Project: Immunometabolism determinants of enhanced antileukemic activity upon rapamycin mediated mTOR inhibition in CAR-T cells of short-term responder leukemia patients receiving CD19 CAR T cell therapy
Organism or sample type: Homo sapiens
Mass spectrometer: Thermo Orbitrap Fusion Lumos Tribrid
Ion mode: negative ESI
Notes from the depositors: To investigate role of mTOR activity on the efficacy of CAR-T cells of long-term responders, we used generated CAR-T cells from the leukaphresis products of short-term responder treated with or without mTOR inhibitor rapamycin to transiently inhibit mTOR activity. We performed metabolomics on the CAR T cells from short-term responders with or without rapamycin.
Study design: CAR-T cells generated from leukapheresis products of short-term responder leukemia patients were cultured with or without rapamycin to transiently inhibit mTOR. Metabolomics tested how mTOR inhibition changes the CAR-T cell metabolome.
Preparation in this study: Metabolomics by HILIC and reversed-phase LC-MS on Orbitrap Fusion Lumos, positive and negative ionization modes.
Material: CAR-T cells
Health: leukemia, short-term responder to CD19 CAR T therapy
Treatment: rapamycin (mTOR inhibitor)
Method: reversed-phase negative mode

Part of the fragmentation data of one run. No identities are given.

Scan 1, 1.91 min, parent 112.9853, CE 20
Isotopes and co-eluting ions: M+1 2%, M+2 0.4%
{"productMz": [68.995, 112.985], "h": [100, 3]}

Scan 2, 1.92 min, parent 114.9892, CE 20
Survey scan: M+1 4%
{"productMz": [68.995, 69.999, 114.989], "h": [100, 3, 3]}

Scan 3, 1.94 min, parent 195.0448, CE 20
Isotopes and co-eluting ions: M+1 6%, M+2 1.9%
{"productMz": [59.047, 60.053, 61.059, 87.008, 87.042, 88.015, 88.048, 89.021, 89.054, 90.027, 96.969, 104.929, 111.008, 112.015, 113.021, 114.027, 131.032, 132.038, 133.044, 160.842, 195.044], "h": [3, 8, 6, 2, 16, 35, 44, 68, 18, 12, 5, 5, 3, 44, 100, 67, 2, 8, 3, 6, 9]}

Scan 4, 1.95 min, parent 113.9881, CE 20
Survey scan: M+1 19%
{"productMz": [68.995, 69.999, 113.989], "h": [100, 98, 6]}

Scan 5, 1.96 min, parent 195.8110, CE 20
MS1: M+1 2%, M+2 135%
{"productMz": [59.047, 60.053, 61.059, 87.009, 87.042, 88.015, 88.048, 89.021, 89.051, 89.054, 90.024, 90.027, 111.008, 112.015, 113.021, 114.027, 115.031, 128.035, 131.032, 132.038, 160.842, 195.811], "h": [3, 11, 7, 2, 18, 37, 47, 75, 5, 18, 4, 12, 3, 43, 100, 59, 8, 89, 3, 6, 32, 14]}

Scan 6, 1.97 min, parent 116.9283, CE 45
{"productMz": [99.925, 116.928], "h": [100, 6]}

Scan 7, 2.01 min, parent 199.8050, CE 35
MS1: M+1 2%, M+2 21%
{"productMz": [41.003, 46.040, 48.004, 53.934, 71.012, 76.898, 93.909, 97.941, 98.956, 99.956, 102.107, 109.904, 114.951, 115.951, 127.827, 142.946, 143.946, 162.839, 164.836], "h": [4, 3, 4, 3, 3, 3, 29, 5, 8, 13, 4, 11, 17, 15, 4, 5, 11, 100, 77]}

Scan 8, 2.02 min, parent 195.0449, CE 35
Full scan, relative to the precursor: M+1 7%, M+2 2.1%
{"productMz": [42.009, 44.025, 45.031, 59.047, 60.053, 61.059, 67.019, 68.025, 78.959, 87.008, 87.042, 88.015, 88.048, 89.021, 89.054, 90.027, 96.969, 104.929, 112.015, 113.021, 114.027, 160.842], "h": [3, 5, 3, 5, 19, 16, 5, 4, 9, 5, 18, 46, 52, 100, 25, 18, 7, 6, 22, 53, 41, 35]}

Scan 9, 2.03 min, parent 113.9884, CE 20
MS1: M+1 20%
{"productMz": [46.001, 68.995, 69.999, 113.989], "h": [2, 100, 94, 5]}

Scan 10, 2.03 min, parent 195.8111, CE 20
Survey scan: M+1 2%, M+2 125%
{"productMz": [59.047, 60.053, 61.059, 87.042, 88.015, 88.048, 89.021, 89.051, 89.054, 90.025, 90.027, 112.015, 113.021, 114.027, 115.031, 128.035, 131.032, 132.038, 160.842, 195.811], "h": [4, 8, 5, 14, 32, 43, 61, 3, 16, 2, 10, 40, 88, 53, 7, 100, 3, 6, 66, 28]}

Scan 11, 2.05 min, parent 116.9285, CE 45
{"productMz": [99.925, 116.928], "h": [100, 6]}

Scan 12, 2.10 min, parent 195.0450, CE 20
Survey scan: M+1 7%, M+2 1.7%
{"productMz": [60.053, 61.059, 87.008, 87.042, 88.015, 88.048, 89.021, 89.054, 90.027, 96.969, 104.929, 111.008, 112.015, 113.021, 114.027, 131.032, 132.038, 132.935, 160.842, 195.044], "h": [8, 4, 2, 16, 32, 45, 63, 17, 10, 11, 12, 4, 40, 100, 65, 3, 7, 2, 29, 9]}

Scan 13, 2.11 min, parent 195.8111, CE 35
{"productMz": [44.025, 45.031, 59.047, 60.053, 61.059, 87.042, 88.015, 88.048, 89.021, 89.052, 89.054, 90.024, 90.027, 112.015, 113.021, 114.027, 128.035, 160.842, 195.811], "h": [3, 2, 2, 11, 7, 8, 25, 27, 54, 2, 14, 3, 8, 9, 23, 21, 3, 100, 3]}

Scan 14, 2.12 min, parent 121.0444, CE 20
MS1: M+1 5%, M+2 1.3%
{"productMz": [77.054, 102.027, 121.044], "h": [100, 5, 15]}

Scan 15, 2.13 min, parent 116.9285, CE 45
{"productMz": [99.925, 116.928], "h": [100, 6]}

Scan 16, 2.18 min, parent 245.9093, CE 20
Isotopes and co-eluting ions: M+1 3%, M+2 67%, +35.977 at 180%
{"productMz": [125.873, 245.909], "h": [100, 3]}

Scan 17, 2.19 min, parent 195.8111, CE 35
{"productMz": [60.053, 61.059, 87.042, 88.015, 88.048, 89.021, 89.054, 90.027, 112.015, 113.021, 114.027, 158.846, 160.842, 195.811], "h": [6, 5, 5, 16, 17, 33, 7, 5, 6, 13, 11, 3, 100, 2]}

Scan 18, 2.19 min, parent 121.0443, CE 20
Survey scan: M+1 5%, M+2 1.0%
{"productMz": [77.054, 78.058, 103.031], "h": [33, 100, 6]}

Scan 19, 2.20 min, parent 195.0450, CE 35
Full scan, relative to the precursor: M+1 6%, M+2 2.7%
{"productMz": [42.009, 44.025, 59.047, 60.053, 61.059, 67.019, 68.025, 78.959, 87.008, 87.042, 88.015, 88.048, 89.021, 89.054, 90.027, 96.969, 104.929, 112.015, 113.021, 114.027, 158.846, 160.842], "h": [2, 5, 4, 16, 13, 3, 5, 10, 4, 18, 43, 49, 100, 24, 15, 8, 2, 19, 45, 38, 3, 80]}

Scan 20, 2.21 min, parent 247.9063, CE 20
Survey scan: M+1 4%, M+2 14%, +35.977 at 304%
{"productMz": [127.870, 247.906], "h": [100, 5]}

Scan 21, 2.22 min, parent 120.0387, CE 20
{"productMz": [76.048, 77.054, 101.021, 120.038], "h": [100, 4, 3, 14]}

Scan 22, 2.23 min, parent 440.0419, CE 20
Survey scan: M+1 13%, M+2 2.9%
{"productMz": [296.007, 297.009], "h": [100, 4]}

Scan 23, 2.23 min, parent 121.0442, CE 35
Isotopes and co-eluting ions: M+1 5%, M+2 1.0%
{"productMz": [44.998, 51.082, 71.893, 77.054, 78.058, 79.059, 79.872, 88.984, 93.929, 104.031, 107.951], "h": [10, 3, 3, 100, 7, 97, 4, 3, 3, 5, 3]}

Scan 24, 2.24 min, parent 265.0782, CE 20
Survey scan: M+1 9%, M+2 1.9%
{"productMz": [77.054, 121.044], "h": [3, 100]}

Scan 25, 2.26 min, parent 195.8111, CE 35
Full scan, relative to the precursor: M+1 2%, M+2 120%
{"productMz": [60.053, 61.059, 67.019, 68.025, 87.042, 88.015, 88.048, 89.021, 89.054, 90.027, 112.015, 113.021, 114.027, 115.031, 158.847, 160.842, 195.811], "h": [6, 5, 2, 3, 5, 16, 15, 35, 9, 5, 6, 17, 13, 2, 3, 100, 3]}

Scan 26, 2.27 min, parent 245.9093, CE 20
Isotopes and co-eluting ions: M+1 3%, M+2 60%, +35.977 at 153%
{"productMz": [125.873, 245.909], "h": [100, 4]}

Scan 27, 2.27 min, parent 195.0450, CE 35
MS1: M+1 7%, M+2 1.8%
{"productMz": [44.025, 45.031, 59.047, 60.053, 61.059, 67.019, 68.025, 69.031, 78.959, 87.042, 88.015, 88.048, 88.945, 89.021, 89.054, 90.027, 96.969, 104.929, 112.015, 113.021, 114.027, 160.842], "h": [4, 4, 5, 20, 14, 3, 4, 3, 12, 17, 50, 51, 3, 100, 22, 17, 11, 12, 17, 54, 43, 85]}

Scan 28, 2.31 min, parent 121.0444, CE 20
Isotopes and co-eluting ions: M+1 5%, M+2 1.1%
{"productMz": [77.054, 102.027, 121.044], "h": [100, 6, 15]}

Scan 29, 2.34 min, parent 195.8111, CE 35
{"productMz": [60.053, 61.059, 87.042, 88.015, 88.048, 89.021, 89.054, 89.916, 90.027, 110.072, 112.015, 113.021, 114.027, 158.846, 160.842, 195.811], "h": [6, 5, 7, 17, 16, 36, 9, 3, 5, 3, 7, 17, 14, 3, 100, 3]}

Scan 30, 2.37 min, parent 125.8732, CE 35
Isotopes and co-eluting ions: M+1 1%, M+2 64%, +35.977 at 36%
{"productMz": [42.432, 45.199, 47.834, 49.324, 50.942, 55.085, 57.377, 59.392, 64.401, 66.514, 83.365, 95.329, 99.563, 99.617, 114.674], "h": [81, 83, 74, 80, 80, 80, 86, 89, 81, 72, 92, 78, 83, 81, 100]}
